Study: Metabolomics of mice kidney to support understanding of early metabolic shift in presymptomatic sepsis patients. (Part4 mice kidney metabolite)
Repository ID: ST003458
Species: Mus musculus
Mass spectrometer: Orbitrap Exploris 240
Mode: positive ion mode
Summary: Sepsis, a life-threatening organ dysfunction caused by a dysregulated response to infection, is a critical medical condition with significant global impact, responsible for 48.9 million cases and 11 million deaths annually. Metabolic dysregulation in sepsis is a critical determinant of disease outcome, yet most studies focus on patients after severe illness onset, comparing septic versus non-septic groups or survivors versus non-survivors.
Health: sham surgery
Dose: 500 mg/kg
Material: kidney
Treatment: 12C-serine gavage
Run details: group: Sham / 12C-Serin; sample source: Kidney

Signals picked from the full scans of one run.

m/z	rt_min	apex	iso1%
494.324	9.57	5.6e5	24
440.358	9.57	5.1e5	-
335.279	9.57	4.8e5	-
308.280	9.59	5.2e5	-
352.306	9.59	4.5e5	-
477.301	9.60	1.5e6	58
284.331	9.60	5.7e5	25
724.452	9.60	4.5e5	37
936.568	9.60	4.5e5	51
644.495	9.60	2.2e5	-
455.288	9.61	9.7e5	51
330.337	9.61	5.7e5	22
285.206	9.62	1.4e6	19
892.542	9.62	7.0e5	49
433.275	9.62	3.2e5	-
341.173	9.62	2.9e5	-
87.077	9.62	2.5e5	-
250.178	9.62	2.3e5	-
848.516	9.63	1.0e6	55
804.490	9.65	1.2e6	50
375.290	9.65	3.9e5	46
387.274	9.65	1.9e5	-
760.464	9.66	1.4e6	49
422.311	9.66	1.2e6	22
405.285	9.66	7.9e5	26
397.305	9.66	3.1e5	44
593.443	9.66	2.5e5	-
309.204	9.67	2.0e6	17
217.143	9.67	1.6e6	11
203.128	9.67	1.5e6	11
716.437	9.67	1.2e6	43
185.117	9.67	8.8e5	-
231.159	9.67	7.6e5	-
325.178	9.67	2.1e5	-
139.112	9.68	1.9e5	-
672.411	9.70	1.0e6	42
787.869	9.70	2.0e5	-
628.385	9.72	7.6e5	40
793.594	9.72	2.1e5	-
69.070	9.73	1.9e6	5
318.264	9.73	7.1e5	19
584.359	9.74	6.2e5	34
372.347	9.74	3.4e5	-
496.306	9.74	2.3e5	-
394.329	9.74	2.1e5	-
444.362	9.75	4.7e5	36
540.332	9.75	3.8e5	39
449.318	9.75	2.2e5	-
343.296	9.77	2.1e5	-
406.121	9.80	2.2e5	-
227.201	9.82	3.0e5	-
214.217	9.87	2.5e5	-
343.332	9.90	6.9e5	21
571.429	9.94	2.7e5	-
412.379	9.94	2.4e5	-
285.243	9.95	3.3e5	-
590.322	9.97	6.7e5	36
87.077	9.97	2.7e5	-
463.131	9.98	1.7e6	38
371.101	9.99	5.0e5	30
480.157	9.99	4.5e5	37
445.120	9.99	4.0e5	36
297.083	9.99	3.7e5	-
223.064	9.99	3.1e5	-
167.055	9.99	2.2e5	-
526.293	10.01	2.6e5	-
566.322	10.02	6.7e5	29
549.416	10.02	2.3e5	-
402.358	10.04	1.9e6	24
542.322	10.04	9.1e5	24
353.230	10.04	3.4e5	-
272.258	10.05	1.4e6	15
294.240	10.05	3.6e5	-
502.293	10.06	7.3e5	31
87.077	10.10	3.2e5	-
87.082	10.11	5.6e5	-
228.232	10.16	9.4e5	16
299.258	10.20	6.4e5	21
313.274	10.20	4.8e5	19
261.242	10.25	5.6e5	-
568.340	10.27	1.0e6	33
363.172	10.28	6.6e5	25
385.154	10.28	3.8e5	27
194.115	10.30	4.7e5	-
325.235	10.30	3.1e5	-
283.263	10.31	3.7e5	-
326.269	10.31	3.4e5	26
87.083	10.32	5.7e5	-
370.295	10.33	5.6e5	25
544.340	10.34	5.7e5	30
414.322	10.35	2.7e5	27
87.077	10.36	2.3e5	-
520.340	10.40	8.3e5	27
570.356	10.41	7.0e5	34
364.342	10.43	4.0e5	-
471.236	10.43	3.8e5	-
444.299	10.43	2.9e5	-
449.255	10.43	2.0e5	-
371.101	10.46	6.5e5	29
228.232	10.51	4.0e5	18
644.495	10.56	4.2e5	-
515.263	10.56	2.5e5	-
488.325	10.57	6.2e5	21
408.368	10.57	4.6e5	26
493.281	10.57	1.9e5	-
601.472	10.58	1.9e5	-
556.442	10.59	5.4e5	-
250.086	10.59	2.9e5	-
496.340	10.61	5.7e5	29
379.238	10.61	4.4e5	26
546.356	10.62	1.3e6	31
512.416	10.63	6.5e5	31
172.133	10.64	8.3e5	10
194.115	10.64	7.3e5	-
155.107	10.64	5.1e5	-
320.279	10.64	2.7e5	-
188.128	10.64	2.6e5	-
285.242	10.65	1.7e6	18
468.390	10.65	4.9e5	32
341.209	10.65	4.7e5	20
173.117	10.65	2.4e5	-
452.395	10.69	5.9e5	28
532.352	10.69	5.3e5	27
727.450	10.69	2.4e5	70
732.547	10.69	2.2e5	42
705.437	10.72	2.7e5	94
688.521	10.73	3.4e5	-
683.424	10.76	3.6e5	79
661.411	10.77	5.4e5	82
600.468	10.78	5.4e5	-
368.425	10.78	3.0e5	-
87.077	10.80	2.3e5	-
496.421	10.81	6.2e5	30
639.398	10.81	5.7e5	81
576.378	10.81	2.9e5	28
617.385	10.85	7.4e5	75
595.372	10.88	9.0e5	64
336.326	10.88	3.3e5	27
424.364	10.89	3.9e5	-
573.359	10.90	8.9e5	67
540.447	10.92	3.6e5	30
620.404	10.92	2.0e5	-
441.330	10.92	2.0e5	-
551.346	10.93	8.6e5	71
399.359	10.97	4.1e5	30
584.438	10.97	3.0e5	29
776.573	10.97	2.1e5	48
529.332	10.98	7.5e5	64
732.547	10.99	3.3e5	43
507.319	11.01	5.7e5	66
253.214	11.03	7.6e5	17
688.521	11.03	4.8e5	45
255.232	11.03	3.9e5	-
485.306	11.03	3.2e5	-
952.579	11.04	2.7e5	41
644.495	11.07	7.2e5	32
485.810	11.07	4.5e5	-
496.385	11.08	2.2e5	-
600.468	11.09	9.8e5	31
908.552	11.09	2.8e5	61
496.340	11.09	2.3e5	-
413.266	11.10	1.0e6	-
556.442	11.11	1.1e6	31
864.526	11.13	3.9e5	51
429.241	11.13	2.1e5	-
512.416	11.14	1.3e6	29
414.270	11.15	2.9e5	-
628.464	11.15	2.5e5	36
820.500	11.16	4.4e5	55
71.086	11.16	2.4e5	-
468.390	11.18	1.3e6	27
685.436	11.18	3.0e5	-
654.332	11.19	1.7e6	36
659.288	11.19	3.3e5	-
292.285	11.19	3.3e5	-
424.364	11.20	1.4e6	28
637.305	11.20	2.9e5	39
584.437	11.20	2.7e5	33
380.337	11.22	9.3e5	25
336.311	11.22	7.1e5	20
363.311	11.22	6.7e5	20
776.474	11.22	3.7e5	54
319.284	11.23	1.1e6	19
540.411	11.24	2.4e5	37
732.447	11.25	3.6e5	49
269.248	11.29	3.3e5	-
688.421	11.31	2.7e5	58
280.263	11.31	2.1e5	-
644.395	11.33	2.2e5	60
746.563	11.38	2.9e5	45
289.274	11.41	1.9e5	-
702.537	11.44	4.1e5	41
658.510	11.47	6.4e5	38
553.408	11.50	5.1e5	-
614.484	11.53	7.3e5	38
661.312	11.54	2.9e5	-
570.458	11.56	9.0e5	34
548.452	11.56	2.0e5	-
526.432	11.58	9.7e5	29
482.405	11.61	8.1e5	31
